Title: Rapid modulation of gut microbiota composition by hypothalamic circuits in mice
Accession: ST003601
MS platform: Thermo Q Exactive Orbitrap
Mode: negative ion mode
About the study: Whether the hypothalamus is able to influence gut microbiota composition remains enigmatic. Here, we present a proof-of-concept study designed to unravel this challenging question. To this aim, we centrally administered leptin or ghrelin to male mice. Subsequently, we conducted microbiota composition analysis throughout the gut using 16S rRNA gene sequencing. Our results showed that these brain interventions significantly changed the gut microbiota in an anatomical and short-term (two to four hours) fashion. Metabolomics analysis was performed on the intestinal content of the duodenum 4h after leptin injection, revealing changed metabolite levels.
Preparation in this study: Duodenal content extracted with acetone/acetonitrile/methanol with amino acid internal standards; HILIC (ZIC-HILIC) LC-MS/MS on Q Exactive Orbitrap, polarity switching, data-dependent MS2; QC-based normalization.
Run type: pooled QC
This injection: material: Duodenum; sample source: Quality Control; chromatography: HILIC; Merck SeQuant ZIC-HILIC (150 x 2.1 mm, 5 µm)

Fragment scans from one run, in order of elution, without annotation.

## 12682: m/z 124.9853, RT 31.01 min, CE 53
61.988 (999), 91.992 (90), 96.961 (139), 117.918 (53)

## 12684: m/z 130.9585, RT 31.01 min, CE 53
57.032 (907), 69.092 (875), 78.980 (867), 86.900 (851), 96.927 (925), 99.892 (827), 108.961 (926), 111.096 (809), 113.152 (883), 116.876 (999), 119.010 (804), 120.955 (824), 124.991 (911), 128.014 (833)

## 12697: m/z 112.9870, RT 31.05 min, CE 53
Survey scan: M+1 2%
68.996 (999), 112.987 (41)

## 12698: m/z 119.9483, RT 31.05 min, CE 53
61.988 (999)

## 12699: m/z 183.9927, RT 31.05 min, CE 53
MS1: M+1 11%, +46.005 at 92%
68.996 (999), 69.999 (490), 87.912 (26), 101.038 (31), 112.987 (117), 113.990 (205)

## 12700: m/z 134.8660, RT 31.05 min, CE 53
65.015 (307), 66.010 (123), 67.088 (96), 92.026 (685), 99.927 (223), 134.867 (999)

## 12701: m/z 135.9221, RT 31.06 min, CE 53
51.484 (46), 61.988 (999), 70.531 (59), 115.915 (66), 121.419 (64)

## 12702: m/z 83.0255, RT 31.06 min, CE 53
67.124 (94), 67.502 (90), 70.056 (86), 70.610 (95), 75.354 (107), 83.026 (999)

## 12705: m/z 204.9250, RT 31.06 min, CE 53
61.988 (999), 63.179 (93), 77.675 (107), 77.811 (99), 91.992 (221), 161.081 (95), 173.721 (95), 202.460 (100)

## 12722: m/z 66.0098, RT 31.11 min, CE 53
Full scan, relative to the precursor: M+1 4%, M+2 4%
66.010 (999)

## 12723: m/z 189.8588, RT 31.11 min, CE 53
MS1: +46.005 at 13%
50.947 (182), 61.988 (999), 86.008 (200), 91.991 (677), 137.072 (220), 161.878 (296), 178.182 (205)

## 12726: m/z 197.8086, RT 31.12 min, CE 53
60.080 (267), 61.988 (999), 68.996 (355), 130.972 (356), 138.820 (287), 162.841 (612)

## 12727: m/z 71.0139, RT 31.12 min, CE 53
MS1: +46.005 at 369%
71.014 (999)

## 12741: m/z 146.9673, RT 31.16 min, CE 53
61.988 (999)

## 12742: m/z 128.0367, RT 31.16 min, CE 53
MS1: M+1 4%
50.041 (64), 112.059 (90), 124.011 (95), 128.037 (999)

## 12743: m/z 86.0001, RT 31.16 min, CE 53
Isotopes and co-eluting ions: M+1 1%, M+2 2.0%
51.540 (51), 53.315 (48), 53.606 (77), 54.910 (57), 86.000 (999)

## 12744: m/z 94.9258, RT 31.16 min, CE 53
58.019 (248), 84.120 (226), 91.991 (702), 94.926 (999)

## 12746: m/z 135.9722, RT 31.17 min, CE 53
57.918 (59), 61.988 (999), 80.105 (64), 91.992 (154), 135.972 (134)

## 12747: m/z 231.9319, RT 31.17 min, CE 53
61.067 (85), 61.988 (999), 99.927 (215), 152.179 (96)

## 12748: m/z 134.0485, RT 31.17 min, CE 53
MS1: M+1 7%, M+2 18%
65.015 (205), 81.967 (222), 107.038 (279), 134.049 (999)

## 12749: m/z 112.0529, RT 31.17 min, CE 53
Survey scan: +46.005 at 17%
78.785 (404), 89.489 (383), 100.501 (419), 112.053 (999)

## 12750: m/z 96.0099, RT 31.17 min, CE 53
50.003 (527), 68.014 (999), 93.983 (164), 96.010 (345)

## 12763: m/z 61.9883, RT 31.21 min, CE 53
61.988 (999)

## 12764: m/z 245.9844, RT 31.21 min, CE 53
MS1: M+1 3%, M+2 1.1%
61.988 (999)

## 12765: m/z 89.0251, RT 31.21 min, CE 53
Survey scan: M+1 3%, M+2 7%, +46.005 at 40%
50.445 (55), 89.025 (999)

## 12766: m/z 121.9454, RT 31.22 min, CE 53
56.900 (21), 61.988 (999), 63.993 (30), 91.992 (39)

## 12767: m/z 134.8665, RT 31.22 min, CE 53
52.055 (78), 65.015 (284), 66.010 (124), 84.030 (86), 91.990 (145), 92.026 (393), 99.927 (175), 134.867 (999)

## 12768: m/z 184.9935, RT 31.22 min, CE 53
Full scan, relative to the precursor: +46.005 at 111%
68.996 (999), 77.891 (165), 83.096 (185), 91.993 (239)

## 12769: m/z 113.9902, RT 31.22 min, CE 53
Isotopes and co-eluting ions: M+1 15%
56.034 (401), 56.401 (379), 68.996 (999), 69.999 (879), 70.255 (490), 78.457 (395), 86.723 (470)

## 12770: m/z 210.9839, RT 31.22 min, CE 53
51.217 (647), 56.774 (681), 57.295 (739), 74.244 (685), 91.989 (999), 128.760 (808), 160.232 (915), 191.310 (852)

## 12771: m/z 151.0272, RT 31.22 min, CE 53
53.902 (509), 61.058 (538), 78.968 (584), 91.989 (755), 91.993 (999), 151.028 (923)

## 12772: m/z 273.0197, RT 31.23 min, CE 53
68.996 (999), 73.029 (482), 91.993 (824), 112.988 (560), 237.111 (554)

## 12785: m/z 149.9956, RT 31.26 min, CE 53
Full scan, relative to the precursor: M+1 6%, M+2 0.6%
76.905 (208), 96.068 (219), 106.006 (491), 149.996 (999)

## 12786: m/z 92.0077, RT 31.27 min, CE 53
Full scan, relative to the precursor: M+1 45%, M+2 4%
56.696 (999), 73.761 (908)

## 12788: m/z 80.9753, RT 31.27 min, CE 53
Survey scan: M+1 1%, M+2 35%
52.721 (783), 53.906 (878), 57.042 (891), 66.834 (999), 67.928 (926)

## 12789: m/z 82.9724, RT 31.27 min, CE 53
83.025 (999)

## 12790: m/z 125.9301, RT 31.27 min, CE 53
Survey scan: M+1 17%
56.540 (662), 57.136 (627), 61.153 (759), 63.119 (725), 63.218 (671), 64.627 (743), 68.491 (709), 96.057 (837), 125.930 (999)

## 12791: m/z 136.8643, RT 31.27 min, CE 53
65.999 (328), 117.853 (226), 136.864 (999)

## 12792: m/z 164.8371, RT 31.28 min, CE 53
61.988 (999), 91.993 (631), 162.088 (449), 164.837 (521)

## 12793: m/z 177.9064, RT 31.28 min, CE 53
52.621 (167), 53.211 (178), 61.988 (999), 63.101 (157), 70.968 (173), 76.823 (167), 88.135 (192), 91.992 (169), 104.602 (162), 109.696 (194), 128.747 (179)

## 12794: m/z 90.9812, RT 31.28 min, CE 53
57.286 (956), 83.417 (999)

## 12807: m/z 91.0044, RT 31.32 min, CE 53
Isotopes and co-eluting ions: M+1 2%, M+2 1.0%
50.420 (908), 52.372 (881), 53.177 (848), 55.122 (904), 69.824 (850), 81.229 (999), 86.063 (933)

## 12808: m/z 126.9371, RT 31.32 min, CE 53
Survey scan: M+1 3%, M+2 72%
50.968 (71), 82.947 (999), 91.991 (118)

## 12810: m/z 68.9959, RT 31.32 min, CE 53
50.923 (849), 52.025 (972), 52.524 (999), 59.227 (916)

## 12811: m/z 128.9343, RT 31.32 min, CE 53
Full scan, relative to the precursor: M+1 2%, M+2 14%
74.083 (111), 77.097 (138), 84.944 (999), 97.540 (129)

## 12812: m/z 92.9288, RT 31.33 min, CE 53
65.015 (999), 65.999 (489), 92.929 (769)

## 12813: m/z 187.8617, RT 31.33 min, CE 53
61.988 (999), 91.993 (268), 110.856 (234), 141.870 (505), 159.879 (265)

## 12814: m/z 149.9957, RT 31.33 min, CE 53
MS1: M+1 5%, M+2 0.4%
54.854 (799), 84.460 (840), 90.365 (999), 91.770 (822), 111.528 (986)

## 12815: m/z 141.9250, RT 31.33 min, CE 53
53.969 (169), 56.989 (178), 91.992 (213), 99.927 (999), 109.066 (243), 109.935 (692), 113.941 (206)

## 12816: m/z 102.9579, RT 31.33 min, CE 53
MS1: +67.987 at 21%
57.217 (533), 61.989 (999), 63.128 (574), 88.722 (561), 92.758 (587)

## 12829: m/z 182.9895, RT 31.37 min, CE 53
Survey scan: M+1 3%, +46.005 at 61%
68.996 (999), 112.987 (263)

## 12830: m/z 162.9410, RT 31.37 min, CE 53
61.988 (999), 91.993 (34), 92.878 (32), 139.082 (31)

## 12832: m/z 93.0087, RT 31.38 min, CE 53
64.007 (263), 65.015 (773), 65.999 (325), 93.010 (999)

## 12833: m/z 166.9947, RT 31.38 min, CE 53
54.057 (148), 68.996 (999), 91.990 (261), 136.964 (176), 160.127 (191)

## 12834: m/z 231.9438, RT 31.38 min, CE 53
58.889 (60), 61.988 (999), 91.991 (171), 150.913 (76)

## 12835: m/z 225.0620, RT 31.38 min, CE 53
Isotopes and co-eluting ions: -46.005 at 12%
57.040 (716), 57.043 (999), 61.988 (970), 85.006 (969), 125.974 (866), 154.803 (866)

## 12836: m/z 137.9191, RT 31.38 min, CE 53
51.003 (176), 61.988 (999), 69.078 (185), 91.991 (254), 110.946 (202)

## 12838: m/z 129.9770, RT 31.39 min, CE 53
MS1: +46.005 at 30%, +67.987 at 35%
50.743 (105), 53.336 (112), 57.796 (116), 59.653 (113), 61.988 (999), 102.164 (133), 115.381 (119)

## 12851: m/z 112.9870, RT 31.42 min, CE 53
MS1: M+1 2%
68.996 (999), 112.987 (32)

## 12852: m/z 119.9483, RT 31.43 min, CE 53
61.988 (999)

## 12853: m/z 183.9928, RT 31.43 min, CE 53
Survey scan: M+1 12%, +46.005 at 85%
68.996 (999), 69.999 (503), 112.987 (75), 113.990 (181), 136.153 (30)

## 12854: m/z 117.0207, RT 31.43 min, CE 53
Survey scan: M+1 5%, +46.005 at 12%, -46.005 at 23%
53.986 (99), 73.030 (999), 99.927 (664), 117.021 (179)

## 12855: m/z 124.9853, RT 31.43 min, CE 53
61.988 (999), 66.001 (36), 74.985 (34), 91.991 (59), 96.961 (65)

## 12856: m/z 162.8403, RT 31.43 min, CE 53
58.253 (33), 61.988 (999), 83.356 (49), 98.889 (34), 162.841 (153)

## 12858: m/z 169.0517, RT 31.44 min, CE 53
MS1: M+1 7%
52.165 (504), 83.015 (999), 85.030 (779), 113.473 (676)

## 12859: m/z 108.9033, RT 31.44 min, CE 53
50.068 (497), 51.641 (505), 83.468 (638), 86.722 (548), 91.989 (999), 96.061 (626)

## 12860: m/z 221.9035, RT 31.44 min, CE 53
51.339 (554), 73.150 (686), 80.642 (742), 91.994 (999), 118.901 (892), 154.581 (685), 195.076 (825)

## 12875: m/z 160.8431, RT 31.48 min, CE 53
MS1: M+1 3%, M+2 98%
64.994 (163), 66.925 (191), 72.963 (205), 91.991 (216), 160.843 (999)

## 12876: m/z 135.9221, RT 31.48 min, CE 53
61.988 (999), 74.930 (70), 75.338 (64), 79.486 (59)

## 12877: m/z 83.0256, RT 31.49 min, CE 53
57.411 (105), 67.844 (119), 68.177 (106), 70.934 (111), 71.489 (125), 71.627 (100), 73.816 (110), 74.444 (100), 83.026 (999)

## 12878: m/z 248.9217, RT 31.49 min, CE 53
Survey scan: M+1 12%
91.992 (762), 99.927 (999), 206.858 (291), 217.143 (331)

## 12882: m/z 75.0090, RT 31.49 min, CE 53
52.807 (332), 67.049 (363), 72.061 (393), 75.009 (999)

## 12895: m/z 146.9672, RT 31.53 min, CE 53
61.988 (999)

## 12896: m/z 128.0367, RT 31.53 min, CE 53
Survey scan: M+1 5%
50.380 (77), 52.397 (94), 55.313 (92), 63.104 (98), 101.261 (106), 111.012 (117), 128.037 (999)

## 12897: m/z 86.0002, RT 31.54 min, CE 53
55.295 (49), 59.915 (53), 69.645 (50), 70.735 (56), 71.232 (62), 86.000 (999)

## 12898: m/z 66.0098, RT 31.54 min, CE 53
57.508 (14), 57.644 (13), 66.010 (999)

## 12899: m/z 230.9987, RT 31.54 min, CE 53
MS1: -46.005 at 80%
68.996 (999), 71.041 (126), 91.989 (180), 91.994 (170), 182.988 (154), 188.829 (160), 204.132 (138)

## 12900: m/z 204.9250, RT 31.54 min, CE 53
61.988 (999), 65.055 (81), 91.990 (249), 91.995 (103), 149.073 (98)

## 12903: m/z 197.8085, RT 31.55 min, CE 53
61.988 (999), 65.990 (270), 91.993 (510), 93.979 (320), 128.071 (320), 162.839 (473)

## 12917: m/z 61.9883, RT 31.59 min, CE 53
61.988 (999)

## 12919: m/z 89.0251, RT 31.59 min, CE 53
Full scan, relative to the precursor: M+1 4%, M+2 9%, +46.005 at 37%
50.324 (67), 50.429 (66), 51.911 (77), 58.131 (78), 58.981 (73), 59.721 (81), 63.732 (77), 72.119 (84), 89.025 (999)

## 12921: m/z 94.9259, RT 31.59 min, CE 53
76.947 (497), 91.989 (581), 91.993 (717), 94.926 (999)

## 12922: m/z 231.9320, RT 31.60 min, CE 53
61.988 (999), 80.930 (68), 97.126 (62), 99.927 (131), 135.165 (71), 187.942 (90)

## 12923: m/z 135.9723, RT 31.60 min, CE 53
61.988 (999), 65.014 (60), 66.095 (51), 135.972 (127)

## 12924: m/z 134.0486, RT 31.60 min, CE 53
56.535 (334), 68.635 (373), 81.466 (412), 90.010 (553), 107.038 (732), 134.049 (999)

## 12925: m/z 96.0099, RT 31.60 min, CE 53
50.003 (679), 50.906 (171), 68.014 (999), 81.970 (173), 96.010 (415)

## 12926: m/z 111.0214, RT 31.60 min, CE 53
62.653 (697), 63.643 (800), 64.346 (999), 74.790 (713), 75.235 (730), 78.103 (692), 87.438 (790), 88.600 (696), 100.087 (730), 101.576 (751), 102.438 (957)

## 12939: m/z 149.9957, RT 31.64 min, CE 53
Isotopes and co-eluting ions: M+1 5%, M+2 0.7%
51.567 (160), 58.094 (176), 62.905 (160), 64.196 (158), 80.390 (185), 106.006 (426), 144.791 (249), 149.996 (999)

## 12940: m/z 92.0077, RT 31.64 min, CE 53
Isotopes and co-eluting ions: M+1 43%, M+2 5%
56.145 (711), 68.808 (809), 80.369 (768), 82.204 (999)

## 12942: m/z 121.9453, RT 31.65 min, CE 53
54.321 (26), 57.100 (26), 57.231 (25), 58.690 (25), 60.859 (24), 61.988 (999), 66.857 (28), 71.401 (34), 91.993 (38), 93.534 (28), 101.424 (28)

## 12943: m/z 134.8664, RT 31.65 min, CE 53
65.015 (271), 78.099 (87), 80.089 (97), 92.026 (442), 99.927 (164), 134.867 (999)
